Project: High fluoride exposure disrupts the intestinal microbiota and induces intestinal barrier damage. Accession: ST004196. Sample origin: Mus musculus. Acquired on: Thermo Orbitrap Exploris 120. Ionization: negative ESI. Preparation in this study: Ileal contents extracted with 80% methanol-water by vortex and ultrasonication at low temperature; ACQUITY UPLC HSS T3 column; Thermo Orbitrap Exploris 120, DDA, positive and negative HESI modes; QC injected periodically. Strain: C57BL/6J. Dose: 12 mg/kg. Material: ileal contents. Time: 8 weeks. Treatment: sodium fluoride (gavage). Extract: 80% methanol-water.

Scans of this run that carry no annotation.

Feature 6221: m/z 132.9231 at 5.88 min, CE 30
#m/z | intensità
100.933 | 21
115.920 | 100
116.920 | 3
132.923 | 42

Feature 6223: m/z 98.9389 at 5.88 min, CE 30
#m/z | intensità
97.931 | 1
98.907 | 1
98.939 | 100
99.009 | 1

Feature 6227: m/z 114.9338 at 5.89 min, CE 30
#m/z | intensità
41.998 | 1
97.931 | 2
99.926 | 7
114.934 | 100

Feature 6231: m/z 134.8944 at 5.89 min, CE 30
#m/z | intensità
117.918 | 1
134.894 | 100

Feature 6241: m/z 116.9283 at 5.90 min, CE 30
#m/z | intensità
99.926 | 2
116.928 | 100

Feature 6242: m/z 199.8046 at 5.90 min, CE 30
#m/z | intensità
99.926 | 1
162.839 | 48
164.836 | 43
199.804 | 100

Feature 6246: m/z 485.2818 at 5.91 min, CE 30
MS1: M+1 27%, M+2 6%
#m/z | intensità
53.918 | 1
53.921 | 4
100.933 | 1
485.280 | 100

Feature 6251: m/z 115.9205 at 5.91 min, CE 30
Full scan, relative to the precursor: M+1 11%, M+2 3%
#m/z | intensità
99.926 | 3
115.920 | 100

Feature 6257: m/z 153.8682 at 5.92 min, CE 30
#m/z | intensità
153.868 | 100

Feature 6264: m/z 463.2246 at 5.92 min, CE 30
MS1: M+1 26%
#m/z | intensità
78.959 | 7
96.960 | 42
140.011 | 8
152.996 | 28
196.038 | 26
229.195 | 12
283.243 | 62
327.184 | 7
327.232 | 87
405.230 | 100
419.252 | 5

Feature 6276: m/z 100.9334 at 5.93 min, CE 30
#m/z | intensità
99.926 | 1
100.933 | 100

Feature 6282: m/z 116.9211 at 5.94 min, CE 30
#m/z | intensità
99.926 | 100

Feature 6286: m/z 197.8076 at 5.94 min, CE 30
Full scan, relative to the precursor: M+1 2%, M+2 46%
#m/z | intensità
160.842 | 24
162.839 | 64
197.808 | 100

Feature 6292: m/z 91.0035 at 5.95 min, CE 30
#m/z | intensità
44.998 | 100

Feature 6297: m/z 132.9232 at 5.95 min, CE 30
#m/z | intensità
100.933 | 22
115.920 | 100
116.920 | 3
132.923 | 40

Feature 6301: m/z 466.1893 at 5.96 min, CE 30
#m/z | intensità
96.960 | 58
99.926 | 2
100.933 | 40
103.004 | 3
116.928 | 100
141.960 | 5
142.944 | 6
186.934 | 3
196.038 | 3
269.248 | 24
320.258 | 3
346.185 | 3
368.167 | 2
386.178 | 8
400.159 | 2
404.189 | 30
422.197 | 2
430.168 | 3
448.179 | 2

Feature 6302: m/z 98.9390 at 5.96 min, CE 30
#m/z | intensità
55.019 | 1
98.939 | 100

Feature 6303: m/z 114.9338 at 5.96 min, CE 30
#m/z | intensità
41.999 | 1
97.931 | 2
99.926 | 7
114.934 | 100

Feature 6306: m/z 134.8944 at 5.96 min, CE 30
#m/z | intensità
134.866 | 2
134.894 | 100
134.922 | 1

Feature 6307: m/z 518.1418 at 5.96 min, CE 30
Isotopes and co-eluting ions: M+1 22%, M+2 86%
#m/z | intensità
125.873 | 22
128.010 | 1
155.884 | 8
168.891 | 1
407.139 | 1
409.136 | 100
410.141 | 2
482.165 | 9

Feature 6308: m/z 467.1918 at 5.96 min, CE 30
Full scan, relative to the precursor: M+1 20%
#m/z | intensità
51.924 | 7
96.960 | 51
98.956 | 14
98.963 | 3
99.925 | 2
100.933 | 48
101.933 | 14
116.928 | 100
117.928 | 39
141.960 | 4
142.944 | 5
143.945 | 3
152.996 | 5
180.066 | 4
187.934 | 3
196.038 | 4
269.248 | 27
270.251 | 12
320.258 | 2
321.258 | 2
347.187 | 4
369.171 | 3
387.180 | 9
401.160 | 3
404.187 | 4
405.191 | 35
431.168 | 3
449.182 | 3

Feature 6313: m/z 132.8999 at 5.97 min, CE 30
#m/z | intensità
100.933 | 24
115.920 | 100
116.920 | 3
132.900 | 47

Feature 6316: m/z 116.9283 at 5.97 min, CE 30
#m/z | intensità
99.926 | 2
116.928 | 100

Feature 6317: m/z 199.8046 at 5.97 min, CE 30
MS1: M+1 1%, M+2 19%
#m/z | intensità
99.925 | 1
162.839 | 44
164.836 | 42
199.805 | 100

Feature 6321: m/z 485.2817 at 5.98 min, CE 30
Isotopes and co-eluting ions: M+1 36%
#m/z | intensità
53.918 | 1
53.921 | 4
99.926 | 1
100.933 | 2
116.928 | 1
127.870 | 1
411.134 | 1
412.136 | 3
413.131 | 1
485.281 | 100

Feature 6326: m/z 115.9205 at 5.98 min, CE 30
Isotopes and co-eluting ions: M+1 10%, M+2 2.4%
#m/z | intensità
99.926 | 3
115.920 | 100

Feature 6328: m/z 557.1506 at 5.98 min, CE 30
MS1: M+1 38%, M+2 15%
#m/z | intensità
80.965 | 1
99.926 | 1
116.928 | 2
184.864 | 2
200.859 | 100
201.858 | 2
216.853 | 1

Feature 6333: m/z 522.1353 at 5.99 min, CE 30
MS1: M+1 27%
#m/z | intensità
57.944 | 2
58.044 | 3
78.959 | 3
127.870 | 22
129.867 | 9
140.012 | 3
152.996 | 6
157.880 | 10
159.877 | 3
168.043 | 2
170.889 | 2
410.139 | 2
411.133 | 100
411.187 | 1
411.205 | 3
412.136 | 11
413.131 | 55
433.308 | 5
435.247 | 2
484.163 | 9
486.157 | 4

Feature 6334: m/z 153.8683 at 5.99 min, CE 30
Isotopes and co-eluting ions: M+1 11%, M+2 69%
#m/z | intensità
89.973 | 1
149.002 | 1
153.868 | 100

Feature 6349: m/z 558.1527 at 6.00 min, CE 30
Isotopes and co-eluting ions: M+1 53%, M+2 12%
#m/z | intensità
80.965 | 3
99.926 | 3
116.928 | 5
164.071 | 1
180.067 | 3
184.863 | 3
185.863 | 1
200.859 | 100
201.859 | 62
202.858 | 2
216.853 | 1
278.225 | 2
279.230 | 2
283.265 | 4
320.108 | 2
490.291 | 3
508.336 | 2
539.443 | 1

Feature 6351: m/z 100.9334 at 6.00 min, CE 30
#m/z | intensità
99.926 | 1
100.933 | 100

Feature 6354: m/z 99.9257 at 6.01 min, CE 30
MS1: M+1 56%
#m/z | intensità
83.932 | 2
99.926 | 100

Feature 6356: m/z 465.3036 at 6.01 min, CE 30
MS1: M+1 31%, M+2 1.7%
#m/z | intensità
96.960 | 8
465.303 | 100

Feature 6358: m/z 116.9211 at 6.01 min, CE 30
#m/z | intensità
99.926 | 100

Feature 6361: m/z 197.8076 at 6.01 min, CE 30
#m/z | intensità
160.842 | 23
162.839 | 62
197.808 | 100

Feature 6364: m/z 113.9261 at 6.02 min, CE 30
#m/z | intensità
44.998 | 1
46.002 | 1
97.931 | 4
113.926 | 100

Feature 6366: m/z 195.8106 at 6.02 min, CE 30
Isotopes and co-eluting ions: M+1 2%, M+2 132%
#m/z | intensità
128.010 | 2
158.847 | 2
160.842 | 87
195.811 | 100

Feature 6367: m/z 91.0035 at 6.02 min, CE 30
#m/z | intensità
44.998 | 100

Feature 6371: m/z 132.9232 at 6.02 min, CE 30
#m/z | intensità
100.933 | 22
115.920 | 100
116.920 | 3
132.923 | 44

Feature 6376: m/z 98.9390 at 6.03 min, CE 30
#m/z | intensità
97.931 | 1
98.939 | 100

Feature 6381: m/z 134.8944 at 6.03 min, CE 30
#m/z | intensità
134.866 | 1
134.894 | 100
134.921 | 1

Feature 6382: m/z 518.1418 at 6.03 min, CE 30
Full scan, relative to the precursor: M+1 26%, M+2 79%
#m/z | intensità
125.873 | 20
155.883 | 8
168.891 | 1
407.140 | 2
409.136 | 100
410.139 | 2
482.165 | 11

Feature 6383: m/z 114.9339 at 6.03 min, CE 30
#m/z | intensità
97.931 | 2
99.926 | 9
114.934 | 100

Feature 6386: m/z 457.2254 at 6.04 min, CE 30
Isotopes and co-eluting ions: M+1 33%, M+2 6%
#m/z | intensità
100.933 | 100
115.920 | 1
116.928 | 3
154.944 | 3
162.839 | 1
172.954 | 10
283.263 | 1
383.188 | 2
409.203 | 2
457.221 | 2

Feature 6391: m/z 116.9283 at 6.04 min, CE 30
#m/z | intensità
99.926 | 2
116.928 | 100

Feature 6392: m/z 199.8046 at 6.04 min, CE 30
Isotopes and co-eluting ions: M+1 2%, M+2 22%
#m/z | intensità
99.925 | 1
162.839 | 45
164.836 | 41
199.804 | 100

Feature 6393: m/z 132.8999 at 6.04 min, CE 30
#m/z | intensità
100.933 | 23
115.920 | 100
116.920 | 3
132.900 | 42

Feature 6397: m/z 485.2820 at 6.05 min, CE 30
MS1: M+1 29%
#m/z | intensità
53.918 | 1
53.921 | 4
100.934 | 3
116.928 | 2
127.870 | 1
160.842 | 1
411.134 | 1
412.137 | 3
413.129 | 1
485.281 | 100

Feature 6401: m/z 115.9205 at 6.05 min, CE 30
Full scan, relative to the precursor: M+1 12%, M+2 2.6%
#m/z | intensità
99.926 | 3
115.920 | 100

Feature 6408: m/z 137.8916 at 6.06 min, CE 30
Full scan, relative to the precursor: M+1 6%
#m/z | intensità
99.925 | 1
137.891 | 100

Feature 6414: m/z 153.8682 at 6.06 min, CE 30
#m/z | intensità
153.868 | 100
